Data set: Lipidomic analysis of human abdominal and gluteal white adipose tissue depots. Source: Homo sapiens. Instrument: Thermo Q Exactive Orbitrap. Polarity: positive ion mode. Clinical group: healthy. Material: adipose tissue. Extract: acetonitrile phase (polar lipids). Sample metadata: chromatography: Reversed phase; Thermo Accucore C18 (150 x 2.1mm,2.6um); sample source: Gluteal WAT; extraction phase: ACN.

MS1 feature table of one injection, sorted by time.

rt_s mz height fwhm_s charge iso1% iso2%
491 629.5553 5.1e4 64 - - -
491 822.7554 4.6e4 19 - - -
494 686.1831 4.1e5 13 1 66 47
494 762.5445 1.9e5 21 1 54 -
494 834.5294 1.2e5 16 1 62 -
494 562.5679 5.3e4 11 - - -
494 342.8693 4.5e4 27 - - -
494 271.1902 4.5e4 29 - - -
494 431.9184 4.3e4 37 - - -
496 766.5401 1.4e5 16 - - -
496 520.4371 6.6e4 13 - - -
496 256.9626 6.4e4 160 - - -
496 308.2801 6.2e4 115 - - -
499 467.3175 3.5e5 16 1 29 -
499 734.4979 3.4e5 11 1 39 -
499 462.3619 2.8e5 16 - - -
499 601.5219 1.2e5 13 - - -
499 445.3359 1.1e5 19 - - -
499 654.2482 1.1e5 11 - - -
502 784.5136 3.5e5 11 1 39 -
502 878.5726 3.1e5 21 1 56 -
502 852.5575 1.6e5 19 - - -
502 371.1017 1.4e5 24 - - -
502 883.5296 1.0e5 16 - - -
502 490.3935 8.7e4 16 - - -
502 445.1209 6.3e4 11 - - -
502 654.5690 5.9e4 77 - - -
502 409.2725 5.4e4 75 - - -
502 375.8445 4.8e4 11 - - -
504 341.2694 4.6e4 59 - - -
507 546.4892 2.3e5 45 1 36 -
507 726.5050 2.1e5 13 1 43 -
507 765.5142 1.4e5 11 - - -
507 776.5805 1.0e5 29 - - -
507 497.3614 1.0e5 43 - - -
507 372.0666 6.8e4 210 - - -
507 497.4249 5.3e4 40 - - -
507 453.3989 5.2e4 125 - - -
510 576.4668 4.0e5 19 1 39 -
510 569.3647 2.7e5 16 1 34 -
510 802.5370 2.1e5 19 - - -
510 738.5444 1.6e5 21 1 46 -
510 742.5391 1.2e5 21 1 64 -
510 856.5864 1.1e5 19 - - -
510 475.3793 7.5e4 43 - - -
512 569.3860 3.8e5 19 1 33 -
512 782.4976 2.9e5 11 1 55 -
512 564.4303 2.5e5 19 1 33 -
512 791.5300 1.8e5 13 - - -
512 592.4617 8.4e4 11 - - -
512 429.2612 5.9e4 128 - - -
512 408.2859 5.5e4 37 - - -
512 411.1197 5.4e4 29 - - -
512 424.2034 4.9e4 80 - - -
512 301.9005 4.6e4 21 - - -
515 978.8349 3.0e5 11 1 71 -
515 971.7327 2.5e5 11 1 62 -
515 999.7672 1.6e5 11 - - -
515 585.3599 1.0e5 11 - - -
515 340.9321 4.6e4 24 - - -
518 301.2936 4.8e4 48 - - -
520 752.5213 5.1e5 27 1 46 -
520 341.2327 5.4e4 64 - - -
520 302.2331 5.1e4 24 - - -
523 828.5525 3.1e5 21 1 42 -
523 792.5780 2.3e5 11 - - -
523 808.5160 1.6e5 32 - - -
523 788.5650 1.2e5 21 1 60 -
523 874.5575 8.0e4 16 - - -
523 820.5098 7.0e4 19 - - -
523 412.8540 6.8e4 184 - - -
523 659.5155 5.6e4 13 - - -
526 890.5760 2.6e5 11 - - -
526 494.5668 2.4e5 19 1 45 -
526 339.2897 1.8e5 21 - - -
526 846.5238 1.2e5 16 - - -
526 830.4942 7.1e4 16 - - -
526 257.1369 6.8e4 192 - - -
526 488.3595 5.8e4 184 - - -
526 370.2956 5.7e4 93 - - -
526 562.8180 5.5e4 40 - - -
526 363.3109 5.0e4 48 - - -
526 864.7649 4.6e4 29 - - -
528 810.5293 2.6e5 13 1 50 -
528 738.5082 1.7e5 11 - - -
528 727.5771 1.2e5 19 1 44 -
528 409.2723 5.3e4 37 - - -
528 287.1491 4.6e4 48 - - -
528 341.2691 4.4e4 19 - - -
531 755.5588 2.3e5 11 - - -
531 698.5003 1.2e5 13 - - -
531 538.5570 7.8e4 21 - - -
531 252.2174 4.8e4 24 - - -
531 334.8761 4.5e4 27 - - -
534 742.5635 3.9e5 11 - - -
534 409.3109 3.2e5 13 - - -
536 481.4739 1.1e5 24 - - -
536 615.4880 6.0e4 53 - - -
536 402.3583 5.5e4 61 - - -
536 385.2350 5.1e4 40 - - -
536 475.3108 4.7e4 27 - - -
539 677.5603 5.1e5 16 1 42 -
539 692.8361 8.6e4 224 - - -
539 511.3774 7.4e4 11 - - -
539 417.3465 6.8e4 117 - - -
539 427.8472 5.7e4 24 - - -
539 719.8554 5.5e4 48 - - -
539 450.3584 5.4e4 24 - - -
539 558.8580 5.3e4 37 - - -
539 342.8692 4.6e4 16 - - -
542 714.5075 1.7e5 11 - - -
542 299.1107 1.7e5 245 - - -
542 285.2985 5.9e4 51 - - -
542 375.8447 5.5e4 27 - - -
542 782.6451 5.3e4 13 - - -
544 566.8900 2.2e5 239 - - -
544 452.2345 5.5e4 16 - - -
547 711.5422 5.0e5 16 1 42 -
547 790.5382 9.6e4 19 - - -
547 424.2031 6.1e4 16 - - -
547 546.8323 5.6e4 27 - - -
547 628.4977 5.5e4 35 - - -
547 396.9075 5.0e4 24 - - -
550 774.5268 1.4e5 11 - - -
550 702.8649 9.2e4 208 - - -
550 385.1547 6.6e4 125 - - -
550 337.2355 6.5e4 27 - - -
550 479.2627 6.4e4 117 - - -
550 756.4840 5.7e4 13 - - -
550 349.0608 5.6e4 120 - - -
550 316.2124 5.4e4 37 - - -
550 411.1197 4.8e4 24 - - -
552 301.1416 5.9e5 243 1 19 -
552 764.5246 2.7e5 16 1 41 -
552 634.8774 1.5e5 223 - - -
552 425.2157 1.5e5 261 - - -
552 628.5526 1.1e5 341 - - -
552 336.1293 9.4e4 224 - - -
552 651.3364 6.0e4 104 - - -
552 252.0506 5.3e4 19 - - -
555 738.5086 4.9e5 11 1 44 -
555 858.5266 4.6e5 13 1 53 -
555 880.5921 4.4e5 13 - - -
555 880.5096 2.2e5 11 - - -
558 372.1367 9.8e4 368 - - -
558 513.4198 6.5e4 221 - - -
560 714.5441 4.4e5 29 1 49 -
560 822.6014 2.3e5 16 1 48 -
560 688.5269 1.2e5 40 - - -
560 273.1854 9.2e4 216 - - -
560 265.1804 8.1e4 365 - - -
563 999.5165 5.4e5 13 1 59 -
563 794.5697 3.9e5 27 1 55 -
563 854.5694 3.9e5 13 1 42 -
563 715.5762 2.8e5 21 - - -
563 1067.5042 2.5e5 13 - - -
563 760.2016 2.5e5 16 - - -
563 266.1729 2.3e5 33 - - -
563 719.5712 1.8e5 13 - - -
563 955.7573 1.8e5 65 1 63 -
563 858.6013 1.3e5 11 - - -
563 449.3608 1.1e5 19 - - -
563 257.0998 1.0e5 24 - - -
563 328.0820 9.3e4 256 - - -
563 610.5777 8.9e4 11 - - -
563 626.5369 8.7e4 29 - - -
563 304.1549 8.5e4 237 - - -
563 285.2066 8.4e4 389 - - -
563 279.1806 6.6e4 216 - - -
566 558.4734 5.6e5 13 1 35 -
566 383.3159 3.0e5 13 - - -
566 640.5880 2.9e5 16 1 54 -
566 761.2022 2.2e5 16 1 64 -
566 559.4342 9.6e4 16 - - -
566 586.5046 9.4e4 11 - - -
566 270.2149 7.0e4 213 - - -
566 257.1905 6.6e4 181 - - -
566 289.2741 6.5e4 56 - - -
566 306.2432 6.3e4 221 - - -
566 461.8297 5.7e4 40 - - -
568 592.4580 5.5e5 11 - - -
568 585.3562 3.6e5 11 - - -
568 577.5196 2.1e5 19 - - -
568 433.3675 1.4e5 14 - - -
568 939.6885 1.0e5 19 - - -
568 432.3328 5.2e4 24 - - -
571 806.4925 3.9e5 16 1 49 -
571 259.1330 8.8e4 272 - - -
571 376.2700 7.9e4 54 - - -
571 422.8822 7.3e4 11 - - -
571 370.1291 6.9e4 211 - - -
571 251.0007 6.8e4 213 - - -
571 516.3905 6.0e4 38 - - -
571 864.7655 5.9e4 38 - - -
571 509.3253 5.8e4 27 - - -
571 295.2122 5.3e4 77 - - -
574 717.5618 1.6e5 32 - - -
574 526.3620 6.2e4 43 - - -
576 856.5085 3.5e5 11 - - -
576 860.5417 2.6e5 11 - - -
